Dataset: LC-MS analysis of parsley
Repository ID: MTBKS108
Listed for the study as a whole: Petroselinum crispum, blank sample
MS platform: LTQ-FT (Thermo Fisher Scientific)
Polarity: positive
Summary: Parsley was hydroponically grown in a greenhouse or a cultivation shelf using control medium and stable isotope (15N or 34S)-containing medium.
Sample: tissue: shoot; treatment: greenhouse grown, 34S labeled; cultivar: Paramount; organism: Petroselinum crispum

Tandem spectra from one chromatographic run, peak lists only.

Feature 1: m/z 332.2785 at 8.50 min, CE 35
#m/z	intensidade
205.0057	70
229.0928	80
254.0338	102
261.2717	145
271.9972	107
286.0839	98
287.2159	225
289.1960	84
290.7880	160
296.0037	98
296.9673	218
304.1990	153
313.7744	999
315.3648	95

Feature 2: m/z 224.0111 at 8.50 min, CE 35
#m/z	intensidade
151.9165	18
163.1204	21
165.1335	49
178.0519	46
179.0398	25
182.8249	999
195.2275	38
196.1125	26
200.9024	68
205.0262	17
206.1655	122
207.0654	340
208.1036	240
209.9102	38

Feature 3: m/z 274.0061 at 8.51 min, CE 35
#m/z	intensidade
149.0708	215
163.1367	192
188.9350	180
199.2220	216
201.2217	162
203.0971	170
207.1863	203
211.1264	221
214.0285	139
217.2434	162
228.1677	696
232.9073	793
255.7137	999
258.2740	291

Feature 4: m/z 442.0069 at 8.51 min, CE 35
#m/z	intensidade
287.1014	549
315.0038	660
345.3486	417
351.2421	999
367.9999	281
383.3561	482
396.8511	283
397.9715	368
401.3471	304
424.0589	700
427.7865	145
431.9314	281

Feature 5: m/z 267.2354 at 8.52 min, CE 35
#m/z	intensidade
137.0205	85
149.0515	168
151.1513	234
169.0542	82
186.8887	116
209.1220	109
221.1209	157
225.2347	88
225.9634	230
231.1367	150
239.1517	101
249.1191	999
249.9923	190
251.1728	321

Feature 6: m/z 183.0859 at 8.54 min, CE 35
#m/z	intensidade
68.9330	14
98.9959	12
104.9630	16
122.9764	18
129.0178	39
141.9560	999
146.9849	220
164.9466	371

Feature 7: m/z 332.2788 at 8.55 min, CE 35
#m/z	intensidade
141.0409	73
158.1535	72
168.9503	35
203.9602	41
239.8920	108
271.9949	53
273.0499	250
286.3049	49
287.2076	458
287.9481	41
290.8861	276
313.9202	999
314.8132	85
319.7840	58

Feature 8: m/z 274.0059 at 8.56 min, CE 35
#m/z	intensidade
96.8690	273
160.8173	389
162.8063	403
183.0670	253
203.1530	895
207.0983	323
213.0966	374
217.1693	536
228.0030	644
233.0319	999
237.8884	335
246.0045	333
253.0440	528
256.9621	623

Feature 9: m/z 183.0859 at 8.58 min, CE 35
#m/z	intensidade
68.9838	15
98.9780	10
104.8560	15
110.9756	12
123.0660	23
128.9431	33
141.8631	999
147.0300	227
155.0324	10
164.9494	422

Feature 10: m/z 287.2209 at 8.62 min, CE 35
#m/z	intensidade
125.0721	194
174.9333	481
188.9929	111
201.1552	115
202.0281	127
203.1029	999
215.0344	138
222.8895	148
225.1527	246
241.0922	474
243.0745	100
259.1310	141
269.1328	713
270.0069	139

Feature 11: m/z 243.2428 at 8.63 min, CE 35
#m/z	intensidade
135.0975	31
142.0463	60
152.8410	114
197.0789	135
198.1993	999
199.0090	48
200.9440	98
201.9745	279
214.2312	39
215.2256	126
225.0674	693
227.0568	67
228.0940	52
231.9039	63

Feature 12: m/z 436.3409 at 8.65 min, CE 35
#m/z	intensidade
149.0782	19
167.1458	11
278.7143	18
287.2912	11
391.1811	999
419.0332	11

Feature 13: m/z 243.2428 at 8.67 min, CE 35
#m/z	intensidade
141.9276	136
148.8962	39
152.8809	46
169.1485	29
196.9982	111
198.1728	999
199.0494	65
201.0220	74
201.8930	363
207.0431	94
210.9168	63
215.1588	180
225.1299	543
226.0558	96

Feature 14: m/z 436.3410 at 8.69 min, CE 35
#m/z	intensidade
148.9768	14
390.3840	195
391.1438	999

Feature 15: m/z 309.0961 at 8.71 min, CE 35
#m/z	intensidade
126.9392	999
147.0044	296
164.9104	274
174.8945	127
193.2111	108
197.0643	129
203.2296	94
237.0628	87
249.7750	97
251.2814	103
267.9998	233
279.2794	94
291.0520	731
294.1795	124

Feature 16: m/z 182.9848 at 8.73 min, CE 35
#m/z	intensidade
68.9348	11
104.9616	17
123.0191	19
128.9579	30
141.8609	999
146.9356	180
155.0948	11
164.9374	330

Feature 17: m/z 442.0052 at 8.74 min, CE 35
#m/z	intensidade
315.3913	546
359.8181	359
368.9087	397
382.9593	656
395.2849	551
399.9005	408
400.7750	999
401.4624	215
417.0567	151
419.4362	958
424.0686	262
425.3121	866

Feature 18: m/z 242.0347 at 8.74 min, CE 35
#m/z	intensidade
135.0581	90
140.9328	89
151.8105	97
163.9058	136
171.1281	92
182.1750	91
182.7921	142
197.0539	211
199.0347	80
200.8168	999
214.1237	159
222.9573	80
224.0508	985
225.1057	148

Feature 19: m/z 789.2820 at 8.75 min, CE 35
#m/z	intensidade
693.2488	511
706.3246	945
717.0059	598
770.3332	999

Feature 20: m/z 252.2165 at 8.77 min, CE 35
#m/z	intensidade
140.1230	11
175.0472	20
175.8934	15
207.0451	999
210.0398	28
210.9911	109
216.1105	22
222.9134	13
224.1203	28
228.8448	30
233.9567	183
235.0588	48
238.1698	14

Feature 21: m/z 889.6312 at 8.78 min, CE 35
#m/z	intensidade
789.8002	999

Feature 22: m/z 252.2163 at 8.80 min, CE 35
#m/z	intensidade
89.9103	14
119.9464	19
150.9112	36
174.9980	30
192.0767	36
193.1441	25
196.0556	55
205.9888	25
207.1485	999
209.0190	23
211.0124	79
224.1008	57
234.0720	235
234.9897	43

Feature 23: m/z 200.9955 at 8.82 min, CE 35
#m/z	intensidade
110.9311	11
128.9730	83
145.0383	13
155.0060	97
156.0938	14
159.1933	84
159.9388	999
173.1163	15
182.2352	25
183.0414	219

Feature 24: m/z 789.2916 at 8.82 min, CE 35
#m/z	intensidade
660.3897	999
692.4566	271
708.7948	252

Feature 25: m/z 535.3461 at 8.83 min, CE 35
#m/z	intensidade
267.1185	110
281.0934	572
298.7922	46
423.1368	16
442.7828	28
444.7830	28
449.8691	19
464.2601	61
488.7138	33
493.8191	29
516.6965	18
519.3447	999
525.9794	56
533.6600	53

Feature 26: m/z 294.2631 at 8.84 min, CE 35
#m/z	intensidade
173.1081	16
249.1657	999
252.7783	22
267.0686	12
276.1113	44
276.9241	14

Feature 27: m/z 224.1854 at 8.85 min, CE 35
#m/z	intensidade
162.9828	19
164.1925	49
165.0903	26
178.0021	60
180.0397	25
182.8855	999
193.9909	12
195.2291	12
196.0635	24
200.7924	33
206.1534	109
207.0521	783
208.0025	198
209.9761	21

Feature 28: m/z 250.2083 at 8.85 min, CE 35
#m/z	intensidade
101.0800	94
118.0206	129
136.0567	163
173.1484	277
173.9998	843
175.1129	92
176.0474	182
180.0478	182
193.8721	100
204.1476	545
208.9375	999
222.0664	92
232.1194	494
233.0802	88

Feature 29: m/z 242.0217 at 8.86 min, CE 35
#m/z	intensidade
81.0083	144
125.9411	130
161.1564	159
177.0299	123
182.1528	495
183.0631	171
196.1807	732
199.9546	470
200.8811	878
214.2023	176
218.7829	149
223.0762	616
224.0990	999
224.9115	244

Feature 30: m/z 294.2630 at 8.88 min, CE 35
#m/z	intensidade
172.9666	13
248.9746	999
253.0228	17
253.9192	12
276.1699	33
